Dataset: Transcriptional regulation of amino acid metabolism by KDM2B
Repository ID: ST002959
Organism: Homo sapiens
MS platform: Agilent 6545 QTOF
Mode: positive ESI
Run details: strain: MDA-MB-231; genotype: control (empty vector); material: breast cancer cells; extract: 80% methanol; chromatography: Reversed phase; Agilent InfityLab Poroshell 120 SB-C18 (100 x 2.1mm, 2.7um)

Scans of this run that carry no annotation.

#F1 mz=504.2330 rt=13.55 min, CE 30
59.0498 9
148.0390 9
206.0817 100
207.0853 6

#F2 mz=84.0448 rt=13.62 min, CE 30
55.0552 26
56.0503 23
56.9656 1
71.0284 3
71.9525 1
84.0447 100

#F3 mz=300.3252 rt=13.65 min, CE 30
57.0709 1
58.0659 1
89.0605 1
109.1014 1
167.1070 2
264.2672 1
282.2759 1
300.3254 100

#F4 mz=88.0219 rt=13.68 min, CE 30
56.0502 4
60.0818 4
69.0708 8
70.0657 100
72.9988 12

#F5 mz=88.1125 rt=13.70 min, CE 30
56.0502 7
60.0818 5
69.0707 4
70.0657 100
72.0452 3
72.9988 14

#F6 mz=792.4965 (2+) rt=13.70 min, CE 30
113.0604 4
116.1069 19
127.0763 4
158.1173 100
159.1216 5
380.2411 3
398.2573 7
446.2720 3

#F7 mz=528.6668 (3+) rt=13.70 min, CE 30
113.0591 4
116.0705 18
158.1179 100
159.1202 7
398.2524 7
416.2612 6
446.2762 4
573.3804 3
665.4371 3

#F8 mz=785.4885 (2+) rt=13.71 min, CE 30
113.0606 5
116.1069 21
127.0758 4
158.1173 100
159.1218 6
380.2449 3
398.2511 9
446.2697 4
591.3824 5

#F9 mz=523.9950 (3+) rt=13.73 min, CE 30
116.1072 17
158.1178 100
159.1215 7
273.4731 3
340.1869 3
416.2624 6
434.2738 4
591.3864 5
592.3970 4
603.3922 3
1086.1389 3

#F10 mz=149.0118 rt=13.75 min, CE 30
71.9965 15
84.9605 100
103.1424 17
121.0645 22
135.9767 17

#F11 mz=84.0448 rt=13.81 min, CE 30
51.0216 1
55.0552 29
56.0503 24
71.9525 2
84.0447 100

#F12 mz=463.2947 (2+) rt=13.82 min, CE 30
83.0496 100
89.0604 54
98.0966 3
115.0754 5
116.1075 8
127.0758 8
142.1222 20
158.1170 8
246.1713 18

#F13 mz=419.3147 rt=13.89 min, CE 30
57.0709 48
71.0863 100
85.1017 52
149.0230 77
167.0347 4

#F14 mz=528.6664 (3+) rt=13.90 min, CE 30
113.0598 6
116.1072 22
127.0745 3
158.1178 100
159.1205 8
446.2746 6

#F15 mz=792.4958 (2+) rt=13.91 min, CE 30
113.0605 5
116.1069 22
127.0759 4
158.1173 100
159.1216 7
398.2574 3
446.2704 4

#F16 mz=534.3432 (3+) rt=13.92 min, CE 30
116.0699 25
133.0851 7
158.1175 100
159.1196 7
162.0551 19
177.1133 6
291.3171 6
1010.0583 7
1102.7938 6
1502.8273 7

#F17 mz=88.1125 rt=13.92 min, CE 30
56.0502 6
60.0818 4
69.0707 4
70.0657 100
72.9988 15

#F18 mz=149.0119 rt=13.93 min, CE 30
72.0551 21
84.9607 100
121.0291 63

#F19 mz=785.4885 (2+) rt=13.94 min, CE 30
113.0607 4
116.1069 24
127.0757 4
158.1173 100
159.1216 6
446.2723 8
591.3864 3

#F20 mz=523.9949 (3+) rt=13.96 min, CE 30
113.0599 6
115.0753 3
116.1073 19
158.1178 100
159.1201 7
446.2762 4
591.3827 8

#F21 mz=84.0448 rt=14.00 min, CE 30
55.0552 26
56.0503 21
71.9525 1
84.0447 100

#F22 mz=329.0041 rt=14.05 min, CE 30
57.0710 7
59.0322 5
61.0113 5
71.0863 7
73.0473 4
75.0265 18
77.0423 3
83.0862 4
85.1018 4
91.0581 6
93.0375 13
97.1017 5
98.9845 100
107.0523 4
117.0726 3
174.9928 8
176.9882 5
187.0762 13
269.1542 3

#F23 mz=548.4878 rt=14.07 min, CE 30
57.0709 6
97.0283 5
106.9054 5
120.0214 6
132.0342 5
199.0450 15
209.0200 6
255.1083 7
287.8029 6
361.2623 7
363.2765 100
364.2768 8
377.2895 12
379.2712 7
419.3404 52
420.3357 6
455.9630 6
522.4114 5

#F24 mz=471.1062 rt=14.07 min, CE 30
83.0503 4
121.0290 49
359.0523 34
360.0540 5
453.0964 100
454.1039 18

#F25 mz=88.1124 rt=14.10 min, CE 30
56.0502 7
60.0818 5
69.0707 4
70.0657 100
72.9988 18

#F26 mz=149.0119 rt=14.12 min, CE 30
84.9605 43
105.0338 100

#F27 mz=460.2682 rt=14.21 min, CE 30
57.0705 5
69.0343 4
71.0863 6
75.0266 4
85.1019 5
117.0739 6
119.0853 100
120.0887 6
129.0553 5
135.0802 29
230.2476 3
301.2903 5
357.3545 4

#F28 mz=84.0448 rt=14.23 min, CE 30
55.0552 24
55.8898 1
56.0503 22
71.9525 1
84.0447 100

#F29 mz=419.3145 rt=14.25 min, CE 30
57.0709 42
71.0863 100
83.0496 3
85.1018 53
149.0233 80
150.0270 4

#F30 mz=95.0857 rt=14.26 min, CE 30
53.0394 13
55.0552 18
67.0553 80
95.0861 100

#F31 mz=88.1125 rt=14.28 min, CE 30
56.0502 7
60.0818 4
69.0707 4
70.0657 100
72.9988 17

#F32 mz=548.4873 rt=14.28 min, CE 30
57.0709 10
62.9463 4
107.0492 4
149.0595 6
174.9733 5
199.0450 11
255.1083 7
361.2623 9
363.2767 100
364.2768 13
377.2895 7
379.2712 16
417.3197 6
419.3405 67
420.3357 7
435.3315 6
475.4015 8

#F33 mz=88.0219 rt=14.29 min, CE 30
56.0502 6
60.0819 7
68.0504 3
69.0707 10
70.0657 100
72.9988 19

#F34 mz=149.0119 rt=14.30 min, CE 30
71.9022 24
84.9606 100

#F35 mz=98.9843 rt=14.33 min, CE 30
55.0552 1
70.0657 1
71.0499 1
83.0862 2
98.9845 100

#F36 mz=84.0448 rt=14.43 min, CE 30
55.0552 28
56.0503 22
56.9656 1
71.9525 1
76.9935 1
84.0447 100

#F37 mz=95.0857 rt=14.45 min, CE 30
55.0552 14
67.0552 85
93.0708 16
95.0862 100

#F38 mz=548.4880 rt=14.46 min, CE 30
57.0709 9
107.0502 3
139.0040 4
140.1441 4
149.0595 5
174.9733 5
183.0510 4
185.0092 5
199.0445 14
255.1083 8
361.2558 5
363.2762 100
364.2768 12
377.2895 11
379.2712 11
417.3278 3
419.3409 57
420.3439 8
433.3569 6
435.3401 4
475.4014 7
531.4626 3

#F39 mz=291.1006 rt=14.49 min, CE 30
121.0290 100
197.0596 39
291.1003 89

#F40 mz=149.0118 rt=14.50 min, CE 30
84.9606 100
105.0338 37
121.0291 18
128.9940 17

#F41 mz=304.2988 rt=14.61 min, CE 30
57.0705 1
58.0660 5
69.0707 1
91.0543 18
92.0580 1
111.1168 3
189.1269 1
212.2379 19
213.2419 2
304.2986 100

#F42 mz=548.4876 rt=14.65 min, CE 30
57.0709 5
70.8900 6
107.0502 3
149.0595 6
174.9711 5
195.0498 4
199.0447 14
255.1083 5
345.2657 4
361.2623 6
363.2763 100
364.2761 13
377.2913 11
378.2854 3
379.2679 18
417.3197 3
419.3404 58
420.3357 9
433.3483 6
435.3315 7
475.4014 5

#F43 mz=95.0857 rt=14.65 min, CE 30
55.0552 16
67.0552 77
93.0708 9
95.0862 100

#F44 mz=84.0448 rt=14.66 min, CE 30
53.0394 2
55.0552 26
56.0503 23
84.0447 100

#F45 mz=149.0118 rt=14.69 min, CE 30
80.9946 14
84.9605 100
105.0338 19
121.0291 18

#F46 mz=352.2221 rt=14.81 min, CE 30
219.1746 21
247.1674 100
248.1725 10

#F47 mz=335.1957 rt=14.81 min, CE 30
57.0707 4
219.1749 78
220.1786 7
247.1677 100
248.1734 10

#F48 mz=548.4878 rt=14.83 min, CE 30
57.0709 6
107.0502 6
149.0595 5
174.9733 4
183.0510 4
199.0446 14
237.0966 3
239.1142 4
255.1083 5
361.2558 4
363.2762 100
364.2771 11
377.2904 11
379.2661 13
417.3197 5
419.3404 57
420.3369 8
433.3569 5
435.3355 6
475.4001 8

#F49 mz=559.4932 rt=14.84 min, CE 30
138.9885 5
141.0025 4
156.9993 22
171.0136 3
172.9927 3
181.0701 10
197.0650 7
237.1343 8
253.1297 3
375.2749 7
377.2899 100
378.2931 15
391.3055 7
393.2804 5
415.3377 3
431.3362 4
433.3492 68
434.3515 12
489.4203 13
490.4160 3

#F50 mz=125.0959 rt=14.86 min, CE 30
69.0707 38
84.9605 100
92.9007 30

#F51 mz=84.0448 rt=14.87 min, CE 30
52.9235 1
55.0552 25
56.0503 19
56.9660 1
71.9525 1
84.0447 100

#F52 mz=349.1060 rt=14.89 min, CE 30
57.0710 8
71.0863 10
85.1018 7
136.0626 4
289.0851 23
307.0974 6
331.0956 100
332.0981 10
349.1067 19

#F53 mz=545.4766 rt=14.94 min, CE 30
57.0709 4
138.9885 5
141.0025 4
156.9993 25
181.0702 9
197.0646 10
237.1313 5
253.1297 3
363.2737 10
375.2749 9
377.2896 100
378.2918 13
391.3054 7
393.2878 4
431.3447 5
433.3574 65
434.3584 14
489.4206 10

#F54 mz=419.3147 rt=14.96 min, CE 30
57.0709 43
71.0863 100
72.0898 3
85.1018 55
149.0233 76
167.0333 3

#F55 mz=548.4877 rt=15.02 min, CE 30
57.0709 6
107.0494 5
149.0593 6
174.9733 4
195.0498 3
199.0449 14
213.0615 4
255.1079 7
361.2620 7
363.2765 100
364.2762 12
377.2902 11
379.2675 13
417.3189 5
419.3403 54
420.3353 8
433.3567 4
435.3265 7
475.4019 7

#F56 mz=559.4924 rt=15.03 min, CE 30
138.9884 6
141.0040 4
156.9992 20
172.9927 4
181.0701 8
197.0652 7
237.1342 7
375.2741 7
377.2895 100
378.2921 14
391.3065 7
393.2872 5
433.3572 75
434.3527 11
489.4194 13

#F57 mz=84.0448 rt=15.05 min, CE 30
50.9670 1
55.0552 29
56.0503 22
71.9386 1
84.0447 100

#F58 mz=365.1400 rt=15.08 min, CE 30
57.0708 3
70.0262 3
275.0712 4
291.1047 19
319.0626 6
321.1158 5
333.1161 5
335.0913 38
336.1575 4
349.1135 3
351.1259 100
352.1271 11
365.1425 9

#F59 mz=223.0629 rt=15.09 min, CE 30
57.0709 16
107.0491 100
121.0643 5
149.0595 11
207.0327 4
223.0632 16

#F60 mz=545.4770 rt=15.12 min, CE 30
138.9885 5
156.9993 19
179.0562 4
181.0704 9
197.0669 6
237.1355 7
253.1297 4
363.2754 9
375.2729 6
377.2898 100
378.2929 14
391.3084 7
393.2884 6
431.3362 4
433.3491 66
434.3513 10
489.4194 10
